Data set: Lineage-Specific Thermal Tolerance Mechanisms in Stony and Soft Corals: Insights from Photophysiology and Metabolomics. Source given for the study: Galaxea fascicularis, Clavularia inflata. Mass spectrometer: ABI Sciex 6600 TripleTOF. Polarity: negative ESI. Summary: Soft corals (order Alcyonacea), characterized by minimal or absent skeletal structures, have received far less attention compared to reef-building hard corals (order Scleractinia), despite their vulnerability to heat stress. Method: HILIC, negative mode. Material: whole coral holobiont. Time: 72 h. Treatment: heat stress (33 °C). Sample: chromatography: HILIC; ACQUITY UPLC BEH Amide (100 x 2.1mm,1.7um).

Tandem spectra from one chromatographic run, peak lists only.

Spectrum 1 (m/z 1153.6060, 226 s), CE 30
# mz,relative abundance
1093.5902,1.000
835.3884,0.058
817.3539,0.052
485.2765,0.032
541.1711,0.026
817.4081,0.010

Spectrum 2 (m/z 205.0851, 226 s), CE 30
# mz,relative abundance
59.0196,1.000

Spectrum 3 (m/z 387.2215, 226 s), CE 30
# mz,relative abundance
61.9910,1.000
59.0142,0.697

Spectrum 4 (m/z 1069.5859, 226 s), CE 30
# mz,relative abundance
1069.6284,1.000
1069.4531,0.750
1069.5969,0.750

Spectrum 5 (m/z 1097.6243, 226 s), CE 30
# mz,relative abundance
1097.6017,1.000
1097.6355,0.682

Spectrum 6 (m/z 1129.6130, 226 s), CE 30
# mz,relative abundance
1069.5961,1.000
1069.5380,0.087
1069.6355,0.087
914.6203,0.080

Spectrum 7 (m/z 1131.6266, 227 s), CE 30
# mz,relative abundance
1071.6045,1.000
1071.6359,0.458
136.9989,0.030
1071.5353,0.030
559.1726,0.026
795.3775,0.021

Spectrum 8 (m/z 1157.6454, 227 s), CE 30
# mz,relative abundance
1097.6318,1.000
1097.6013,0.434
1097.6676,0.264
1097.5579,0.151
817.3636,0.033

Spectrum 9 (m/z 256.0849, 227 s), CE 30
# mz,relative abundance
182.0530,1.000
59.0146,0.665
80.9668,0.488
78.9908,0.141
79.9573,0.120
136.9907,0.111

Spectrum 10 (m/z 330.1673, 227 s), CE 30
# mz,relative abundance
214.1496,1.000
130.0844,0.195
58.0319,0.130

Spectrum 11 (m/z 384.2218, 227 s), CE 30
# mz,relative abundance
217.0024,1.000
173.0109,0.270
59.0146,0.238
342.2011,0.201
131.0847,0.150
173.1018,0.090
156.9816,0.072
217.0366,0.050
155.0876,0.043
184.1293,0.031
340.2362,0.021
226.1565,0.017

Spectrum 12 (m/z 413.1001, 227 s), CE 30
# mz,relative abundance
168.0667,1.000
152.0355,0.692
202.0496,0.299
61.9870,0.166
138.0538,0.165
59.0156,0.162
